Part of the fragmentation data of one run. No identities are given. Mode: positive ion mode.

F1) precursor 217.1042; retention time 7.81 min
<pre>
217.107 (100)
113.031 (17)
90.977 (25)
</pre>

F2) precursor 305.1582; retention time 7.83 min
<pre>
305.159 (100)
300.706 (2)
293.117 (6)
285.713 (11)
265.097 (9)
234.134 (3)
173.131 (10)
</pre>

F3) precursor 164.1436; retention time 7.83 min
<pre>
164.144 (100)
135.104 (14)
128.962 (24)
123.082 (16)
122.057 (20)
106.902 (12)
89.058 (15)
</pre>

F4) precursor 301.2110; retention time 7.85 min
<pre>
301.213 (100)
285.127 (8)
259.252 (11)
258.251 (41)
257.248 (13)
241.246 (7)
240.246 (13)
220.220 (8)
180.137 (7)
170.195 (8)
140.118 (11)
123.104 (9)
111.111 (8)
94.074 (12)
</pre>

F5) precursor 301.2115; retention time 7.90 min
<pre>
301.213 (100)
298.906 (16)
283.252 (35)
279.137 (37)
258.253 (38)
253.047 (52)
125.130 (42)
110.102 (42)
</pre>

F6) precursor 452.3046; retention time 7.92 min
<pre>
452.303 (100)
450.316 (20)
449.030 (8)
441.818 (8)
434.308 (11)
415.719 (12)
393.310 (8)
382.294 (8)
366.761 (13)
348.335 (11)
325.765 (8)
270.978 (9)
269.182 (8)
102.068 (10)
</pre>

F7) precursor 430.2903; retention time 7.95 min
<pre>
430.291 (100)
428.351 (9)
375.206 (11)
342.277 (9)
336.989 (9)
325.324 (9)
302.295 (9)
271.152 (8)
226.953 (18)
210.117 (14)
203.137 (9)
158.968 (12)
120.080 (8)
106.072 (13)
</pre>

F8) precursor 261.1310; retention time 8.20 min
<pre>
261.132 (100)
151.541 (2)
85.837 (6)
</pre>

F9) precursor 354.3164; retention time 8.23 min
<pre>
354.319 (87)
332.312 (25)
331.305 (100)
313.288 (32)
296.279 (24)
295.282 (27)
227.960 (20)
187.146 (19)
181.194 (23)
145.099 (21)
143.112 (20)
132.095 (20)
131.067 (33)
114.080 (19)
</pre>

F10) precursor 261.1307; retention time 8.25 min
<pre>
261.131 (100)
259.120 (6)
234.113 (4)
222.192 (4)
201.089 (5)
192.068 (5)
</pre>

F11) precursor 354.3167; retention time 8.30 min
<pre>
354.314 (100)
332.309 (20)
331.306 (78)
307.257 (18)
145.102 (17)
143.093 (18)
131.104 (19)
113.074 (18)
112.070 (19)
99.069 (23)
97.102 (17)
90.975 (17)
84.087 (18)
81.002 (21)
</pre>

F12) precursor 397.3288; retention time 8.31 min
<pre>
397.329 (100)
395.334 (3)
395.223 (2)
394.274 (2)
333.341 (3)
330.206 (3)
324.907 (2)
285.030 (2)
270.965 (4)
270.183 (3)
258.870 (3)
248.248 (3)
121.105 (3)
109.061 (4)
</pre>

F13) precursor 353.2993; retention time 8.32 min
<pre>
351.343 (26)
351.266 (24)
351.178 (25)
337.288 (26)
333.323 (28)
331.302 (100)
285.033 (24)
245.241 (29)
226.961 (32)
131.090 (27)
121.065 (29)
100.066 (25)
99.060 (25)
75.024 (25)
</pre>

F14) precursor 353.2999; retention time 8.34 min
<pre>
353.301 (100)
349.315 (18)
333.297 (23)
332.304 (33)
331.302 (84)
321.269 (20)
312.177 (21)
267.243 (24)
245.219 (20)
226.951 (34)
143.085 (21)
131.088 (20)
113.078 (31)
99.064 (35)
</pre>

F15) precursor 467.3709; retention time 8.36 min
<pre>
467.371 (100)
465.361 (3)
405.375 (3)
397.334 (3)
375.328 (4)
307.298 (4)
265.958 (5)
226.951 (3)
210.091 (3)
171.138 (3)
163.157 (3)
115.049 (3)
105.072 (4)
90.978 (3)
</pre>

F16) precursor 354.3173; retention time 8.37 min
<pre>
354.318 (84)
338.333 (15)
332.307 (32)
331.298 (100)
313.292 (19)
295.273 (15)
278.821 (14)
240.233 (16)
217.925 (17)
158.967 (15)
147.078 (26)
141.109 (16)
111.061 (17)
99.065 (15)
</pre>

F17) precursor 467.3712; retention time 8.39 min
<pre>
467.369 (100)
465.299 (11)
464.344 (10)
428.355 (8)
427.326 (8)
400.314 (12)
379.012 (10)
368.367 (11)
285.170 (8)
243.135 (11)
239.077 (11)
226.948 (9)
226.265 (12)
171.099 (9)
</pre>

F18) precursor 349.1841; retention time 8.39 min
<pre>
349.183 (100)
347.213 (4)
304.277 (9)
233.032 (6)
217.987 (9)
207.167 (6)
125.136 (6)
125.094 (6)
97.099 (7)
95.082 (10)
</pre>

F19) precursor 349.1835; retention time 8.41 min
<pre>
349.185 (100)
347.153 (7)
346.394 (2)
333.195 (8)
290.905 (6)
175.066 (8)
153.125 (6)
146.999 (3)
</pre>

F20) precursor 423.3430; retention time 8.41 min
<pre>
423.346 (100)
421.301 (15)
385.232 (15)
381.309 (15)
353.056 (20)
333.329 (20)
330.092 (19)
226.947 (19)
220.929 (21)
213.139 (19)
153.098 (19)
113.056 (21)
112.072 (17)
90.977 (20)
</pre>

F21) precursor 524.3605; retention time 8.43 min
<pre>
524.358 (100)
522.596 (6)
522.350 (5)
521.864 (5)
498.948 (6)
440.276 (6)
395.725 (5)
395.222 (6)
388.854 (5)
244.126 (6)
210.123 (6)
195.067 (5)
185.882 (5)
177.133 (6)
</pre>

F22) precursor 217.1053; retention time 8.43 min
<pre>
217.106 (100)
200.928 (9)
139.988 (10)
133.931 (10)
80.950 (22)
</pre>

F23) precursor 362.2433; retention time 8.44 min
<pre>
362.243 (100)
360.331 (7)
317.073 (6)
301.268 (5)
249.161 (5)
230.059 (5)
227.972 (7)
226.952 (10)
226.214 (5)
195.128 (6)
184.180 (7)
158.965 (15)
140.148 (6)
90.978 (13)
</pre>

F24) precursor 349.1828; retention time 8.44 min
<pre>
349.182 (100)
317.385 (6)
307.902 (10)
304.263 (11)
290.234 (6)
284.230 (8)
272.740 (4)
197.037 (7)
195.167 (3)
178.163 (10)
172.163 (3)
115.984 (9)
109.104 (7)
97.096 (12)
</pre>

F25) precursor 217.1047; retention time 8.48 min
<pre>
217.104 (100)
199.157 (8)
121.993 (7)
109.086 (8)
80.952 (9)
</pre>

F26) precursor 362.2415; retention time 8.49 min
<pre>
362.240 (100)
360.362 (5)
360.328 (5)
350.340 (5)
347.129 (5)
324.226 (5)
320.264 (5)
236.920 (3)
227.954 (4)
226.954 (19)
226.224 (4)
213.064 (4)
158.963 (9)
90.978 (13)
</pre>

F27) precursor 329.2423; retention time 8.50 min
<pre>
329.244 (100)
327.218 (13)
327.193 (13)
326.031 (7)
289.149 (59)
287.285 (13)
286.270 (30)
261.129 (11)
258.198 (6)
216.922 (13)
215.199 (13)
176.037 (15)
158.960 (11)
93.069 (15)
</pre>

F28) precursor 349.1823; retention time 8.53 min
<pre>
349.183 (100)
347.290 (8)
338.810 (8)
333.305 (6)
322.340 (5)
321.327 (6)
304.250 (6)
282.268 (8)
221.222 (9)
207.205 (7)
164.146 (6)
128.106 (8)
111.120 (9)
91.056 (6)
</pre>

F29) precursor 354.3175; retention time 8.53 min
<pre>
331.301 (100)
324.150 (35)
263.227 (49)
235.085 (40)
218.920 (40)
215.181 (41)
157.101 (45)
145.102 (36)
131.083 (46)
129.083 (37)
127.091 (40)
111.062 (48)
100.066 (41)
99.062 (81)
</pre>

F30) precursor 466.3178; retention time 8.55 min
<pre>
466.319 (100)
464.354 (4)
464.297 (6)
446.246 (4)
349.263 (4)
340.203 (5)
330.252 (4)
294.950 (5)
242.282 (4)
237.109 (5)
189.002 (3)
121.102 (4)
100.117 (3)
89.062 (3)
</pre>

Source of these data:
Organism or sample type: Homo sapiens
Mass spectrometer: maXis
Method: maXis Impact, ESI positive
Time: 4 months after first collection (Time2)
Material: phone surface swab
Extract: ethanol-water (1:1)
Dataset: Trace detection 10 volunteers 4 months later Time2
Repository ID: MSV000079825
